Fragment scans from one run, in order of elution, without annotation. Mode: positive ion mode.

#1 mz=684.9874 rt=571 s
115.110,24.8; 117.089,21.5; 173.152,100.0; 231.193,43.3; 233.175,22.7; 269.714,25.4; 272.195,53.7; 327.756,19.4; 338.106,25.4; 356.783,34.9; 366.137,49.5; 367.141,34.0; 385.793,17.6; 681.510,22.4

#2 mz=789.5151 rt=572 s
175.131,71.2; 215.070,39.7; 233.077,45.2; 251.089,50.7; 279.079,78.1; 297.097,38.3; 309.273,46.6; 353.161,45.2; 365.131,42.5; 381.233,37.0; 505.276,41.1; 617.406,48.0; 786.569,100.0; 787.899,39.7

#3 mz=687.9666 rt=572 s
115.109,32.9; 117.089,21.9; 173.152,75.2; 231.191,37.1; 232.197,17.0; 269.713,19.4; 298.737,23.0; 301.214,30.7; 327.758,29.0; 365.132,19.4; 684.452,19.1; 685.013,70.3; 685.512,100.0; 686.013,28.3

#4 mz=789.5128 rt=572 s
197.107,55.0; 215.067,43.3; 243.062,45.0; 261.072,65.0; 291.165,41.7; 337.098,76.7; 353.162,100.0; 505.281,46.7; 596.413,55.0; 617.394,51.7; 618.406,43.3; 785.588,43.3; 786.586,68.4; 787.584,55.0

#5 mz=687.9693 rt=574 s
173.152,46.8; 231.192,41.9; 233.174,21.4; 241.069,23.4; 269.723,14.0; 272.197,14.6; 298.737,21.1; 327.765,21.4; 356.775,22.7; 385.804,21.8; 685.017,100.0; 685.432,17.5; 685.513,89.0; 686.016,39.3

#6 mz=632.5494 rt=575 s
95.085,12.1; 174.143,10.4; 241.214,21.7; 282.252,17.9; 283.263,100.0; 283.308,10.0; 284.261,32.9; 297.280,17.5; 337.102,17.1; 365.138,12.5; 433.348,17.9; 612.571,12.1; 615.539,11.2; 630.482,12.1

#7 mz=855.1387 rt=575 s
115.109,66.7; 173.151,98.9; 283.259,100.0; 284.261,46.0; 323.289,33.4; 324.361,35.6; 337.106,52.9; 338.106,40.2; 365.123,47.1; 510.875,33.4; 811.535,32.2; 850.748,43.7; 851.719,52.9; 852.577,32.2

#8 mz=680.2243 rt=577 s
269.721,2.2; 270.219,2.2; 283.261,4.2; 301.214,2.3; 337.102,57.5; 338.107,10.4; 339.103,2.5; 365.134,100.0; 366.136,23.7; 367.136,8.3; 676.606,3.0; 677.501,3.0; 677.567,5.1; 678.502,2.6

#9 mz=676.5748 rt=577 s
173.151,3.0; 233.172,2.2; 281.240,2.0; 283.260,6.0; 295.264,2.0; 309.277,2.6; 337.102,45.0; 338.107,5.4; 365.134,100.0; 366.136,14.8

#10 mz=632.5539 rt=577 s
175.126,8.0; 183.113,9.5; 241.181,8.0; 241.210,19.9; 269.240,11.7; 281.245,8.3; 283.260,100.0; 284.267,16.9; 297.274,12.6; 337.101,12.3; 433.345,13.8; 629.933,8.6; 630.507,9.5; 630.546,14.7

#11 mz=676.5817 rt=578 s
243.177,2.1; 255.230,2.5; 269.241,4.9; 283.260,5.7; 284.264,2.3; 307.262,3.8; 309.276,3.0; 311.288,2.2; 337.102,54.4; 338.107,13.4; 365.133,100.0; 366.137,27.0; 367.135,2.6; 674.005,2.3

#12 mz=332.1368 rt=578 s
105.032,26.3; 106.043,3.7; 149.058,100.0; 150.061,21.6; 151.067,5.9; 177.163,3.2; 250.920,3.7; 277.174,3.2; 295.189,3.2; 313.271,3.5; 315.114,3.4; 315.139,4.1

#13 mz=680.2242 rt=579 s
337.102,51.2; 338.105,12.6; 339.106,2.4; 365.134,100.0; 366.135,23.6; 367.138,2.5; 677.566,2.2

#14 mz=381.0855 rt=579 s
116.108,71.4; 128.149,100.0; 145.103,75.0; 149.060,78.5; 195.122,75.0; 217.995,71.4; 227.130,78.5; 239.123,75.0; 243.940,82.1; 257.296,100.0; 261.092,71.4; 362.339,75.0; 363.307,71.4; 364.314,71.4

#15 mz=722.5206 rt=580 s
115.112,51.1; 173.151,45.5; 231.192,45.5; 283.259,100.0; 337.102,44.4; 365.136,48.9; 379.148,47.8; 381.106,100.0; 715.060,43.3; 718.638,37.8; 719.517,87.8; 719.613,42.2; 719.883,62.2; 720.623,83.3

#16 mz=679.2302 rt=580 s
255.230,3.6; 283.261,2.2; 284.271,2.1; 337.102,56.8; 338.106,10.5; 365.134,100.0; 366.137,24.7; 367.140,6.6; 676.615,3.5; 677.565,3.4; 677.604,3.2

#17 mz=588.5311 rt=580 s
107.968,16.0; 119.081,7.8; 239.191,8.2; 243.940,10.8; 255.232,26.0; 269.241,11.2; 283.261,100.0; 284.263,20.4; 327.199,9.7; 335.880,13.0; 337.106,18.2; 365.130,14.1; 389.323,13.4; 395.363,10.0

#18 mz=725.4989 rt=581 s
117.090,20.0; 173.149,15.3; 243.170,14.6; 269.717,16.0; 291.212,12.7; 337.101,18.5; 365.132,33.1; 381.106,24.4; 659.540,12.4; 721.331,14.2; 722.327,22.5; 722.550,87.3; 723.055,100.0; 723.552,53.1

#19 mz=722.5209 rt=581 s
115.109,46.4; 117.089,97.6; 173.150,70.2; 175.127,46.4; 233.176,47.6; 283.263,75.0; 337.103,48.8; 381.104,96.4; 388.272,45.2; 714.545,47.6; 717.009,47.6; 719.877,52.4; 720.531,59.5; 720.644,100.0

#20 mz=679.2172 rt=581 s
283.261,2.4; 337.102,55.7; 338.105,10.8; 339.109,2.4; 365.133,100.0; 366.138,27.7; 439.200,2.1; 677.567,2.2

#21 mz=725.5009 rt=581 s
115.110,10.6; 117.090,6.1; 173.152,15.5; 231.194,11.1; 233.171,6.6; 269.714,6.8; 337.102,11.8; 381.104,12.3; 382.107,6.6; 721.552,6.3; 722.321,11.6; 722.552,65.6; 723.053,100.0; 723.559,44.3

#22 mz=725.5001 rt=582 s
115.110,6.4; 117.090,7.7; 173.153,12.9; 174.162,4.6; 233.169,5.8; 365.135,4.7; 371.233,5.8; 381.108,9.5; 714.539,4.6; 721.559,4.8; 722.322,6.6; 722.551,100.0; 723.053,75.1; 723.552,48.5

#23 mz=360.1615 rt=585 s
105.032,32.1; 106.035,4.6; 163.074,100.0; 164.076,10.4; 221.115,2.1

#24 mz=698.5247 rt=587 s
161.056,18.6; 163.073,28.9; 181.050,20.2; 207.066,17.6; 253.067,49.4; 309.132,36.5; 327.140,100.0; 381.110,14.7; 383.110,17.3; 439.263,41.4; 440.268,17.0; 551.393,18.3; 695.582,30.4; 696.583,19.9

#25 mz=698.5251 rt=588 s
161.058,23.8; 163.071,19.5; 207.061,29.2; 235.058,26.1; 253.067,100.0; 271.080,26.8; 309.129,23.2; 327.143,57.3; 328.144,17.9; 383.200,14.2; 439.264,45.0; 551.390,18.9; 552.401,14.2; 695.579,15.2

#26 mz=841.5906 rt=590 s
115.109,14.6; 117.090,22.3; 173.151,33.6; 175.131,15.0; 223.145,11.3; 226.950,22.7; 233.169,15.0; 264.816,10.9; 269.244,13.4; 298.738,16.6; 322.701,11.3; 838.637,100.0; 839.135,93.1; 839.637,38.1

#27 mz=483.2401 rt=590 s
98.073,7.6; 112.086,11.9; 124.117,6.4; 141.112,100.0; 142.111,6.4; 163.077,7.6; 223.195,6.1; 243.940,11.9; 283.176,7.3; 311.219,7.0; 338.097,8.0; 465.376,9.5; 465.406,7.6; 469.326,6.4

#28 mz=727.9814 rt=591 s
115.108,2.5; 117.089,2.9; 157.120,2.6; 173.151,8.2; 209.072,2.6; 235.057,2.6; 272.698,3.3; 337.100,7.2; 365.135,3.7; 382.117,2.6; 724.053,7.7; 725.027,93.4; 725.529,100.0; 726.030,59.6

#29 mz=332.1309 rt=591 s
104.948,4.8; 105.033,31.3; 149.058,100.0; 150.060,17.9; 264.858,4.0; 267.160,4.0; 279.193,5.7; 295.913,4.4; 315.117,4.2

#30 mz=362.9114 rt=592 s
105.032,26.7; 106.035,8.3; 149.021,3.2; 163.074,100.0; 164.077,32.6; 165.080,3.5; 209.154,4.2; 226.948,9.4; 261.899,4.1; 343.150,12.5; 344.152,6.3; 346.159,3.8; 360.175,3.5; 361.182,3.3

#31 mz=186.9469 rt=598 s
105.933,14.3; 114.970,21.7; 116.970,13.6; 117.933,23.8; 117.977,22.0; 118.942,32.2; 119.948,15.4; 128.948,32.2; 129.952,16.4; 135.946,21.0; 143.957,14.7; 145.928,52.4; 163.937,100.0; 181.946,42.0

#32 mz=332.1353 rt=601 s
105.031,21.7; 106.033,4.0; 146.905,2.9; 149.058,100.0; 150.061,12.2; 205.929,2.5; 233.092,2.8; 235.006,2.1; 238.969,2.1; 253.889,3.3; 257.979,2.5; 273.075,2.8; 301.072,2.1; 330.281,2.9

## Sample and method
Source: Homo sapiens
MS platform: maXis
Material: skin swab
Study: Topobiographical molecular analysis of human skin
